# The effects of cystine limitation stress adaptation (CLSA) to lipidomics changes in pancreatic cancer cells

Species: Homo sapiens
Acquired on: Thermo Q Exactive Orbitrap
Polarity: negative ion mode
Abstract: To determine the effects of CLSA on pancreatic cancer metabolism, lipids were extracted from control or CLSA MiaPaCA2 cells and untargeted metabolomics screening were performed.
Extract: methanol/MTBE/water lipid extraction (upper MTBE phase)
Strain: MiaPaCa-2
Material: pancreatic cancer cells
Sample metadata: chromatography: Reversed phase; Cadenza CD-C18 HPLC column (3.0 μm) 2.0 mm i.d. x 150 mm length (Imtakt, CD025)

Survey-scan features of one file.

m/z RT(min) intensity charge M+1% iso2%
377.1820 6.69 1.4e5 - - -
291.1451 6.69 1.4e5 - - -
331.1036 6.69 9.9e4 - - -
261.1342 6.69 9.8e4 - - -
317.0070 6.69 8.6e4 - - -
293.1243 6.73 8.7e4 - - -
151.0409 6.73 8.2e4 - - -
349.1147 6.73 5.7e4 - - -
373.1133 6.78 5.2e4 - - -
387.1291 6.81 8.8e4 - - -
522.2195 6.81 7.0e4 - - -
470.1884 6.81 6.9e4 - - -
197.9639 6.81 6.5e4 - - -
391.0016 6.81 5.3e4 - - -
349.2390 6.84 2.0e5 - - -
205.0723 6.84 1.2e5 - - -
253.2176 6.84 9.1e4 - - -
417.1399 6.84 6.6e4 - - -
255.1604 6.84 6.4e4 - - -
406.1359 6.84 6.2e4 - - -
605.2823 6.84 6.0e4 - - -
172.0988 6.84 5.9e4 - - -
445.1337 6.84 5.7e4 - - -
529.2291 6.84 5.3e4 - - -
366.1047 6.84 5.2e4 - - -
398.1410 6.88 1.5e5 - - -
448.1571 6.88 1.5e5 - - -
505.1383 6.88 7.6e4 - - -
419.2442 6.88 7.0e4 - - -
450.2995 6.88 6.8e4 - - -
227.9737 6.92 6.1e4 - - -
455.0142 6.92 5.4e4 - - -
487.1809 6.98 7.3e4 - - -
322.1146 6.98 6.3e4 - - -
394.8919 6.98 6.3e4 - - -
584.2580 6.98 5.5e4 - - -
297.9594 6.98 5.4e4 - - -
451.3071 7.03 4.0e5 1 28 -
468.2971 7.03 6.8e4 - - -
172.0705 7.03 5.4e4 - - -
189.9219 7.07 1.2e5 - - -
145.9246 7.07 1.1e5 - - -
190.0153 7.11 6.0e4 - - -
328.9041 7.14 6.5e4 - - -
256.9554 7.17 5.5e4 - - -
373.1130 7.24 6.1e4 - - -
349.0136 7.24 5.2e4 - - -
375.2553 7.28 1.3e5 - - -
419.3021 7.31 1.1e5 - - -
165.0202 7.31 8.6e4 - - -
304.1123 7.31 6.7e4 - - -
211.0618 7.31 6.6e4 - - -
387.0269 7.31 6.6e4 - - -
487.2192 7.31 5.8e4 - - -
351.1667 7.31 5.6e4 - - -
222.9841 7.31 5.6e4 - - -
257.9394 7.31 5.3e4 - - -
329.2491 7.36 5.5e5 1 23 -
241.0722 7.36 1.5e5 - - -
344.2447 7.36 1.3e5 - - -
429.1769 7.36 9.7e4 - - -
231.0514 7.36 8.6e4 - - -
327.1454 7.36 8.5e4 - - -
579.3035 7.36 7.4e4 - - -
591.2671 7.36 6.3e4 - - -
336.1303 7.36 6.0e4 - - -
402.0071 7.36 5.1e4 - - -
474.1932 7.41 1.9e5 - - -
443.2634 7.41 1.9e5 - - -
146.9396 7.41 1.5e5 - - -
501.2346 7.41 6.8e4 - - -
507.2452 7.41 6.7e4 - - -
269.1760 7.41 6.4e4 - - -
554.2482 7.41 5.8e4 - - -
392.2660 7.44 3.6e5 1 24 -
465.1983 7.44 9.5e4 - - -
349.1874 7.44 8.4e4 - - -
475.3286 7.44 6.4e4 - - -
403.2680 7.47 1.5e5 - - -
207.9318 7.47 1.4e5 - - -
357.1190 7.47 9.8e4 - - -
489.1979 7.47 9.3e4 - - -
225.0775 7.47 8.8e4 - - -
351.1219 7.47 7.8e4 - - -
248.0860 7.47 7.5e4 - - -
531.2077 7.47 7.5e4 - - -
449.1670 7.47 7.3e4 - - -
257.0056 7.47 6.7e4 - - -
498.2196 7.47 6.7e4 - - -
544.9664 7.47 6.3e4 - - -
299.9195 7.52 1.4e5 - - -
371.1719 7.52 1.2e5 - - -
223.0205 7.52 9.9e4 - - -
459.1876 7.52 8.7e4 - - -
323.0907 7.52 8.0e4 - - -
174.0861 7.52 7.1e4 - - -
385.1873 7.52 6.5e4 - - -
233.0671 7.52 6.0e4 - - -
311.1505 7.52 6.0e4 - - -
288.1174 7.55 6.8e4 - - -
953.1531 7.55 5.9e4 - - -
480.3103 7.58 1.7e5 - - -
159.0308 7.58 7.4e4 - - -
333.0185 7.58 6.3e4 - - -
293.1764 7.58 5.8e4 - - -
480.3465 7.60 4.0e5 1 25 -
505.2293 7.60 1.3e5 - - -
362.1546 7.60 8.8e4 - - -
425.1593 7.60 8.1e4 - - -
264.9346 7.60 7.1e4 - - -
419.0331 7.60 7.1e4 - - -
472.8825 7.60 6.8e4 - - -
386.1411 7.65 2.5e5 - - -
230.9866 7.65 9.6e4 - - -
385.1122 7.65 9.4e4 - - -
500.2088 7.69 2.5e5 1 31 -
450.2999 7.69 1.0e5 - - -
470.2824 7.69 1.0e5 - - -
305.0235 7.69 9.9e4 - - -
180.9902 7.69 9.3e4 - - -
393.2595 7.73 3.5e5 1 12 -
515.3594 7.73 9.9e4 - - -
279.2332 7.73 9.8e4 - - -
431.2296 7.73 9.6e4 - - -
152.0363 7.73 9.4e4 - - -
274.1379 7.73 8.1e4 - - -
429.2836 7.76 2.4e5 - - -
501.3436 7.76 1.6e5 - - -
420.1970 7.76 1.5e5 - - -
594.3792 7.76 1.5e5 - - -
277.0932 7.76 1.2e5 - - -
595.2986 7.76 1.2e5 - - -
274.1015 7.76 1.2e5 - - -
473.2034 7.76 1.1e5 - - -
535.2396 7.76 1.0e5 - - -
495.2452 7.76 9.3e4 - - -
346.1594 7.76 8.8e4 - - -
341.1612 7.76 8.1e4 - - -
199.1347 7.76 7.7e4 - - -
423.1881 7.80 1.2e5 - - -
255.1242 7.80 1.2e5 - - -
410.1676 7.80 9.2e4 - - -
219.1031 7.80 7.6e4 - - -
211.1346 7.80 7.3e4 - - -
313.1660 7.80 7.2e4 - - -
511.2404 7.80 7.2e4 - - -
158.9714 7.80 5.5e4 - - -
469.2789 7.83 4.0e5 - - -
260.1221 7.83 1.2e5 - - -
276.9920 7.83 1.0e5 - - -
444.9734 7.83 8.9e4 - - -
387.2030 7.83 8.9e4 - - -
443.3022 7.83 8.6e4 - - -
212.9799 7.83 8.4e4 - - -
269.1762 7.83 8.4e4 - - -
440.1782 7.83 8.2e4 - - -
529.3382 7.83 8.2e4 - - -
591.2671 7.83 7.7e4 - - -
635.2943 7.88 9.7e4 - - -
319.0392 7.88 7.5e4 - - -
232.9449 7.88 6.1e4 - - -
213.0160 7.91 1.0e5 - - -
225.1138 7.91 9.6e4 - - -
190.0154 7.91 7.9e4 - - -
271.1552 7.91 7.8e4 - - -
165.0565 7.91 7.6e4 - - -
464.2226 7.91 7.3e4 - - -
429.2137 7.91 7.1e4 - - -
183.1034 7.91 6.8e4 - - -
376.1704 7.91 6.6e4 - - -
348.1301 7.91 6.6e4 - - -
361.1872 7.96 9.0e4 - - -
301.1660 7.96 7.8e4 - - -
166.0518 7.96 6.6e4 - - -
394.8917 7.96 6.5e4 - - -
566.2477 7.96 6.3e4 - - -
451.0390 7.96 6.2e4 - - -
156.9819 8.00 2.0e5 - - -
403.2679 8.00 1.5e5 - - -
517.2296 8.00 7.7e4 - - -
242.1766 8.00 6.7e4 - - -
533.1690 8.00 6.4e4 - - -
365.2471 8.04 3.8e5 1 28 -
167.0722 8.04 1.1e5 - - -
255.0265 8.04 8.2e4 - - -
297.1347 8.04 8.1e4 - - -
194.0829 8.04 7.5e4 - - -
163.0410 8.04 7.3e4 - - -
531.2074 8.04 6.8e4 - - -
491.2505 8.04 6.4e4 - - -
317.0882 8.04 6.4e4 - - -
369.1559 8.04 6.1e4 - - -
174.0861 8.04 6.0e4 - - -
159.9765 8.07 4.6e5 - - -
189.9219 8.07 1.5e5 - - -
428.1881 8.07 1.4e5 - - -
160.9747 8.07 1.3e5 - - -
174.0497 8.07 9.8e4 - - -
245.1397 8.07 8.6e4 - - -
505.1387 8.07 7.4e4 - - -
487.0209 8.07 6.7e4 - - -
561.2196 8.07 6.6e4 - - -
258.1065 8.07 5.9e4 - - -
230.9563 8.11 1.5e5 - - -
452.3150 8.11 1.1e5 - - -
394.9765 8.11 1.0e5 - - -
275.1501 8.11 9.5e4 - - -
231.1242 8.11 9.5e4 - - -
563.2359 8.11 7.4e4 - - -
153.0930 8.11 7.4e4 - - -
561.2565 8.11 6.9e4 - - -
583.2617 8.11 6.8e4 - - -
447.0969 8.11 6.5e4 - - -
202.0809 8.15 9.9e4 - - -
415.1980 8.15 8.4e4 - - -
577.2881 8.15 8.3e4 - - -
417.2137 8.15 8.1e4 - - -
191.0145 8.15 8.0e4 - - -
306.1279 8.15 7.6e4 - - -
438.1623 8.15 7.1e4 - - -
505.1921 8.15 6.5e4 - - -
351.0091 8.15 6.2e4 - - -
299.1869 8.15 6.1e4 - - -
457.2084 8.15 5.6e4 - - -
299.9194 8.20 1.4e5 - - -
271.2280 8.20 1.3e5 - - -
276.9920 8.20 1.0e5 - - -
533.2242 8.20 9.4e4 - - -
194.9249 8.20 8.9e4 - - -
399.1667 8.20 8.2e4 - - -
257.1762 8.20 8.0e4 - - -
313.2389 8.24 1.6e5 - - -
145.9246 8.24 1.2e5 - - -
494.2249 8.24 9.1e4 - - -
385.1509 8.24 8.4e4 - - -
246.1067 8.24 6.4e4 - - -
216.0136 8.24 5.8e4 - - -
473.1657 8.27 6.1e4 - - -
609.2793 8.27 5.9e4 - - -
487.2188 8.27 5.8e4 - - -
233.0672 8.27 5.7e4 - - -
403.1232 8.27 5.4e4 - - -
393.2596 8.30 1.0e5 - - -
429.2838 8.30 9.0e4 - - -
554.2480 8.30 9.0e4 - - -
232.0912 8.30 8.9e4 - - -
405.0175 8.30 8.5e4 - - -
517.2656 8.30 7.8e4 - - -
443.1549 8.30 7.1e4 - - -
338.1097 8.30 7.0e4 - - -
357.1191 8.30 6.5e4 - - -
390.1858 8.30 6.2e4 - - -
351.1667 8.30 6.0e4 - - -
506.3257 8.32 1.3e5 - - -
548.2968 8.32 1.3e5 - - -
189.0413 8.32 1.1e5 - - -
538.2540 8.32 7.3e4 - - -
529.2295 8.32 6.3e4 - - -
419.2852 8.32 6.0e4 - - -
429.2136 8.32 5.7e4 - - -
549.1647 8.37 5.8e4 - - -
335.1716 8.37 5.8e4 - - -
349.1874 8.37 5.4e4 - - -
329.2490 8.40 1.2e5 - - -
260.9164 8.40 1.1e5 - - -
405.2140 8.40 9.2e4 - - -
475.1818 8.40 8.2e4 - - -
469.0300 8.40 7.6e4 - - -
369.0361 8.40 7.3e4 - - -
469.2791 8.40 7.1e4 - - -
519.2081 8.40 5.8e4 - - -
479.2505 8.40 5.7e4 - - -
427.3073 8.45 2.3e5 1 15 -
258.9160 8.45 1.3e5 - - -
547.2395 8.45 1.0e5 - - -
249.0982 8.45 9.4e4 - - -
275.0775 8.45 7.8e4 - - -
306.1280 8.45 7.6e4 - - -
320.0991 8.45 7.6e4 - - -
349.0132 8.45 6.9e4 - - -
589.2512 8.45 6.4e4 - - -
339.0091 8.45 6.2e4 - - -
183.1034 8.45 6.0e4 - - -
383.0154 8.45 5.7e4 - - -
213.0160 8.45 5.5e4 - - -
146.9396 8.49 1.5e5 - - -
466.1937 8.49 1.0e5 - - -
380.1567 8.49 8.7e4 - - -
287.2230 8.49 8.4e4 - - -
450.1988 8.49 7.6e4 - - -
352.1254 8.49 7.3e4 - - -
176.8442 8.49 6.9e4 - - -
233.9309 8.49 6.9e4 - - -
434.1670 8.49 6.8e4 - - -
349.1148 8.49 5.8e4 - - -
248.0860 8.49 5.6e4 - - -
457.3177 8.53 1.2e5 - - -
427.2857 8.53 7.7e4 - - -
480.2092 8.53 7.7e4 - - -
313.1662 8.53 5.6e4 - - -
551.2708 8.57 7.4e4 - - -
201.0413 8.57 7.4e4 - - -
545.2233 8.57 6.2e4 - - -
274.1378 8.57 5.3e4 - - -
457.1709 8.57 5.3e4 - - -
349.2423 8.60 1.3e5 - - -
241.2177 8.60 1.1e5 - - -
355.2648 8.60 7.9e4 - - -
293.1245 8.60 6.1e4 - - -
386.1409 8.64 3.1e5 1 29 -
341.1431 8.64 1.0e5 - - -
187.1348 8.64 7.5e4 - - -
417.1400 8.64 5.9e4 - - -
391.2528 8.68 8.0e4 - - -
549.1638 8.68 7.0e4 - - -
241.9967 8.68 6.9e4 - - -
153.0567 8.68 6.4e4 - - -
563.2719 8.68 5.3e4 - - -
145.9246 8.71 8.9e4 - - -
187.9425 8.71 7.4e4 - - -
241.0334 8.71 5.4e4 - - -
477.2863 8.76 8.5e4 - - -
255.2332 8.76 6.1e4 - - -
173.9270 8.76 6.1e4 - - -
307.0024 8.79 6.5e4 - - -
351.0089 8.83 5.8e4 - - -
197.9639 8.86 8.2e4 - - -
327.2545 8.86 7.4e4 - - -
191.9471 8.86 6.1e4 - - -
517.1913 8.90 5.6e4 - - -
172.0988 8.90 5.5e4 - - -
146.9669 8.92 3.8e5 - - -
503.1756 8.92 7.1e4 - - -
591.2672 8.92 6.4e4 - - -
402.0068 8.92 6.1e4 - - -
451.2191 8.95 5.7e4 - - -
470.1885 8.99 6.8e4 - - -
501.1968 9.03 6.6e4 - - -
427.3070 9.03 6.4e4 - - -
190.9292 9.06 5.1e5 - - -
207.9318 9.06 1.4e5 - - -
232.9320 9.06 1.4e5 - - -
146.9396 9.06 1.2e5 - - -
424.1827 9.06 7.0e4 - - -
249.9783 9.10 2.4e5 - - -
299.2595 9.10 2.3e5 - - -
206.9736 9.10 1.7e5 - - -
478.1936 9.10 7.2e4 - - -
256.9554 9.10 7.0e4 - - -
522.2199 9.10 6.3e4 - - -
445.2451 9.10 5.5e4 - - -
448.1827 9.10 5.4e4 - - -
153.0203 9.15 5.2e4 - - -
189.9219 9.19 1.1e5 - - -
447.0276 9.19 6.2e4 - - -
472.8825 9.19 5.3e4 - - -
445.1337 9.19 5.2e4 - - -
149.0253 9.22 6.8e4 - - -
447.1499 9.22 6.0e4 - - -
351.1666 9.22 5.3e4 - - -
264.9345 9.24 8.6e4 - - -
373.1127 9.24 7.3e4 - - -
247.0011 9.24 5.7e4 - - -
468.1729 9.24 5.4e4 - - -
328.9041 9.29 9.1e4 - - -
461.1662 9.29 6.0e4 - - -
241.9967 9.32 6.8e4 - - -
391.0018 9.32 6.6e4 - - -
232.9319 9.36 1.4e5 - - -
233.9309 9.36 7.4e4 - - -
173.9270 9.36 7.2e4 - - -
505.1384 9.36 6.8e4 - - -
160.9364 9.36 6.1e4 - - -
255.0264 9.36 5.6e4 - - -
143.0723 9.38 3.2e5 - - -
399.1661 9.38 5.6e4 - - -
443.1931 9.42 6.5e4 - - -
376.1705 9.42 6.1e4 - - -
424.1467 9.42 5.8e4 - - -
459.1494 9.46 7.6e4 - - -
947.3606 9.46 7.1e4 - - -
211.0619 9.46 5.8e4 - - -
322.1148 9.46 5.6e4 - - -
221.0672 9.50 6.3e4 - - -
438.1624 9.50 5.7e4 - - -
930.3676 9.52 5.0e5 1 34 10
967.1683 9.52 6.0e4 - - -
575.2723 9.52 5.7e4 - - -
299.9194 9.56 1.7e5 - - -
352.8541 9.56 9.9e4 - - -
443.1546 9.56 8.2e4 - - -
371.0966 9.56 6.9e4 - - -
946.3568 9.59 1.2e5 - - -
401.1073 9.59 9.1e4 - - -
545.2232 9.59 6.2e4 - - -
233.0672 9.59 5.5e4 - - -
417.1398 9.62 7.3e4 - - -
563.2357 9.62 6.1e4 - - -
394.8917 9.66 5.6e4 - - -
554.3846 9.71 3.5e5 1 32 -
